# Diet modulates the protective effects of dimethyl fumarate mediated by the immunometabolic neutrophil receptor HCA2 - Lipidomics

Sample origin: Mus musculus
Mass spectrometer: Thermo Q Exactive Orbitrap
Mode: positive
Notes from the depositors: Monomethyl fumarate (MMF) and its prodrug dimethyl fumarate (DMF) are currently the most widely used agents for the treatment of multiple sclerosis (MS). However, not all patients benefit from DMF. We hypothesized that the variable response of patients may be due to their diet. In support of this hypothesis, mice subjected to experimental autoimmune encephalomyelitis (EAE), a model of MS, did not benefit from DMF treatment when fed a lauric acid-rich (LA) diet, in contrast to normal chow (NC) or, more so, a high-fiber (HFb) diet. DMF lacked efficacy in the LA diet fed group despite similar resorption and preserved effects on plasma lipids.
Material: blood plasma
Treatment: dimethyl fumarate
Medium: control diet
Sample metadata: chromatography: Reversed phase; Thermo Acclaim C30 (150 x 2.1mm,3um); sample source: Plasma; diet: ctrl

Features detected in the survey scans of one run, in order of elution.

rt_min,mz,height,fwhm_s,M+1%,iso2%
1.20,512.9811,1.1e7,5,80,-
1.20,870.5178,1.1e7,9,88,-
1.20,840.4969,8.1e6,5,-,-
1.20,795.9677,8.0e6,6,149,-
1.20,914.5442,8.0e6,7,-,-
1.20,892.5325,6.7e6,16,111,-
1.20,1194.6947,4.8e6,19,-,-
1.20,689.4189,2.9e6,16,-,-
1.22,828.9712,1.1e7,12,53,-
1.22,729.9277,1.1e7,6,87,-
1.22,682.8674,1.1e7,12,-,-
1.22,815.4464,9.8e6,15,55,-
1.22,573.3343,9.3e6,5,-,-
1.22,558.6584,8.7e6,10,-,-
1.22,858.9706,8.3e6,10,84,-
1.22,617.3603,8.0e6,10,-,-
1.22,481.2580,7.7e6,10,-,-
1.22,437.2317,6.8e6,10,-,-
1.22,652.8679,6.7e6,7,88,-
1.22,630.8548,5.4e6,15,-,-
1.22,721.4150,5.3e6,11,-,-
1.22,578.6591,4.4e6,12,-,-
1.22,593.3345,4.0e6,12,-,-
1.22,732.4077,3.7e6,15,-,-
1.26,674.8812,1.1e7,10,61,-
1.26,836.9582,1.1e7,12,62,-
1.26,704.8811,1.0e7,12,38,-
1.26,806.9586,1.0e7,12,111,-
1.26,971.5143,8.7e6,10,114,-
1.26,525.2836,8.4e6,10,-,-
1.26,957.4873,7.7e6,11,114,-
1.26,639.3444,5.5e6,12,-,-
1.26,613.3349,5.3e6,10,-,-
1.26,567.2931,5.0e6,13,-,-
1.26,1112.6020,4.0e6,13,-,-
1.26,850.9866,3.8e6,15,-,-
1.26,1282.7479,2.6e6,19,-,-
1.26,661.3571,2.5e6,10,-,-
1.28,770.9194,1.1e7,12,100,-
1.28,671.3194,1.1e7,8,-,-
1.28,619.3064,1.1e7,8,84,-
1.28,1435.7525,1.1e7,11,73,-
1.28,1419.7786,1.0e7,12,65,-
1.28,941.5127,1.0e7,8,95,-
1.28,993.5256,9.5e6,8,94,-
1.28,1215.6243,9.3e6,9,-,-
1.28,1523.8059,8.4e6,9,-,-
1.28,964.0275,7.9e6,10,-,-
1.28,569.3089,7.3e6,12,-,-
1.28,1463.8064,7.2e6,12,102,-
1.28,1567.8306,6.6e6,15,71,-
1.28,1611.8551,6.6e6,11,-,-
1.28,1507.8320,5.8e6,12,74,-
1.28,872.9966,5.3e6,10,63,-
1.28,1595.8805,5.3e6,13,-,-
1.28,1083.5433,4.6e6,13,-,-
1.28,393.2056,3.0e6,7,-,-
1.32,1259.6491,1.1e7,11,71,-
1.32,1331.7277,1.1e7,11,-,-
1.32,1199.6500,1.0e7,12,55,-
1.32,1303.6761,1.0e7,11,86,-
1.32,1243.6748,1.0e7,12,71,-
1.32,1479.7805,9.5e6,13,73,-
1.32,1171.5981,9.2e6,9,55,-
1.32,1155.6241,7.3e6,12,113,-
1.32,1127.5722,6.4e6,11,-,-
1.32,1067.5710,5.6e6,13,-,-
1.32,873.4597,5.2e6,10,-,-
1.32,589.3064,5.1e6,8,-,-
1.32,1551.8573,5.0e6,15,-,-
1.32,305.1541,4.9e6,13,-,-
1.32,741.3835,3.9e6,9,-,-
1.32,549.3077,3.2e6,13,-,-
1.36,629.3810,2.2e6,19,-,-
1.40,337.0592,7.6e6,8,-,-
1.40,562.3393,2.5e6,8,-,-
1.40,276.1418,2.2e6,17,-,-
1.40,400.1131,2.0e6,11,-,-
1.45,293.0957,6.7e6,11,-,-
1.45,331.0423,5.8e6,11,-,-
1.45,395.2664,1.7e6,9,-,-
1.45,346.0070,1.1e6,22,-,-
1.50,471.1849,3.2e6,10,-,-
1.50,561.2745,2.0e6,10,31,-
1.50,605.1619,9.9e5,8,-,-
1.50,607.1586,6.9e5,8,-,-
1.55,504.1686,7.4e6,13,-,-
1.55,427.2637,6.4e6,13,26,-
1.55,443.2373,2.5e6,13,31,-
1.55,506.1650,2.3e6,10,-,-
1.55,467.2697,9.6e5,13,-,-
1.55,369.2607,8.8e5,13,-,-
1.55,798.5079,5.5e5,13,-,-
1.55,494.1875,4.4e5,10,-,-
1.59,490.1938,4.7e6,10,22,63
1.59,512.3316,3.1e6,13,30,-
1.59,495.1492,1.8e6,10,-,-
1.59,501.2859,1.3e6,13,43,-
1.59,497.1458,1.2e6,10,-,-
1.59,369.2012,1.2e6,16,20,-
1.59,779.3328,1.1e6,10,-,-
1.59,511.1233,9.6e5,10,-,-
1.59,335.1467,8.3e5,10,-,-
1.59,295.2246,7.3e5,14,-,-
1.59,536.3312,6.4e5,24,-,-
1.59,887.0607,6.0e5,13,-,-
1.59,873.3340,5.4e5,13,-,-
1.59,533.1228,4.6e5,13,-,-
1.59,528.1665,4.6e5,14,-,-
1.59,626.4016,4.4e5,13,-,-
1.59,464.2798,4.2e5,13,-,-
1.59,531.1262,4.0e5,14,-,-
1.59,612.0612,3.3e5,10,-,-
1.59,711.0649,3.2e5,16,-,-
1.62,353.2274,2.4e6,16,21,-
1.62,289.1051,1.5e6,10,-,-
1.62,389.1548,1.2e6,13,-,-
1.62,439.2750,1.0e6,13,-,-
1.62,587.1519,9.5e5,11,-,-
1.62,842.5338,8.7e5,13,64,-
1.62,534.3142,7.0e5,10,-,-
1.62,871.3360,6.7e5,14,-,-
1.62,405.1285,6.3e5,10,-,-
1.62,317.0536,4.4e5,32,-,-
1.62,526.1704,4.3e5,10,-,-
1.62,704.0414,3.7e5,37,-,-
1.62,264.1940,3.6e5,9,-,-
1.62,591.1465,3.5e5,11,-,-
1.62,256.2979,3.5e5,22,-,-
1.62,552.3265,3.4e5,13,-,-
1.62,1034.0818,3.2e5,15,-,-
1.62,651.1302,3.2e5,20,-,-
1.62,639.1013,2.9e5,11,-,-
1.62,695.0938,2.0e5,18,-,-
1.62,558.3130,1.9e5,17,-,-
1.66,582.1964,4.4e6,13,31,95
1.66,586.1899,1.5e6,11,22,-
1.66,605.1225,1.2e6,13,-,-
1.66,603.1253,1.1e6,11,-,-
1.66,589.1484,8.1e5,13,-,-
1.66,620.1703,5.6e5,11,-,-
1.66,301.0962,5.3e5,9,-,-
1.66,275.1237,5.0e5,9,-,-
1.66,607.1205,4.9e5,9,-,-
1.66,437.1909,4.7e5,9,-,-
1.66,410.2873,4.1e5,9,-,-
1.66,368.2771,4.0e5,9,-,-
1.66,618.1729,3.7e5,13,-,-
1.66,1018.1118,2.8e5,13,-,-
1.66,771.4819,2.7e5,13,-,-
1.71,316.1634,6.0e5,11,-,-
1.71,453.1646,4.9e5,11,-,-
1.71,415.2089,4.8e5,11,-,-
1.71,756.3675,4.0e5,11,-,-
1.71,797.2999,3.9e5,15,-,-
1.71,739.3405,3.8e5,11,-,-
1.71,538.3470,3.6e5,16,-,-
1.71,435.2118,3.2e5,11,-,-
1.71,755.3149,3.0e5,8,-,-
1.71,303.1205,2.7e5,11,-,-
1.71,786.2072,2.4e5,9,-,-
1.71,648.2880,2.4e5,8,-,-
1.73,425.2269,1.1e6,11,21,-
1.73,761.3225,9.7e5,14,55,34
1.73,343.2931,6.2e5,8,-,-
1.73,734.3857,6.0e5,13,49,-
1.73,753.4714,5.9e5,26,-,-
1.73,344.2770,4.7e5,10,-,-
1.73,860.5348,2.6e5,21,-,-
1.73,799.2964,2.5e5,7,-,-
1.73,323.1810,2.5e5,13,-,-
1.73,974.1476,2.4e5,20,-,-
1.73,697.4451,2.4e5,7,-,-
1.73,584.3306,2.4e5,16,-,-
1.73,316.2223,2.2e5,8,-,-
1.77,379.1276,2.3e6,13,23,9
1.77,358.1984,1.7e6,13,25,-
1.77,409.2531,9.9e5,13,21,-
1.77,695.1261,2.9e5,9,-,-
1.77,769.4431,2.6e5,13,-,-
1.77,699.1218,2.5e5,10,-,-
1.77,681.1505,2.1e5,12,-,-
1.80,411.2690,3.3e5,15,-,-
1.82,676.1948,2.2e6,12,28,48
1.82,674.1978,1.8e6,12,27,-
1.82,712.1715,3.2e5,12,-,-
1.82,680.1888,2.7e5,12,-,-
1.84,540.3618,6.7e5,10,28,-
1.84,848.3684,4.1e5,13,46,80
1.84,853.3236,3.1e5,13,50,73
1.84,878.5619,2.7e5,28,104,-
1.84,900.5769,2.6e5,28,-,-
1.84,394.2916,2.6e5,10,-,-
1.84,596.2726,2.5e5,10,-,-
1.84,680.4389,2.4e5,31,-,-
1.84,682.0596,2.2e5,41,-,-
1.88,370.2919,7.1e5,11,22,-
1.88,337.2319,4.5e5,13,-,-
1.88,307.1853,2.4e5,16,-,-
1.91,490.2891,3.0e5,11,29,-
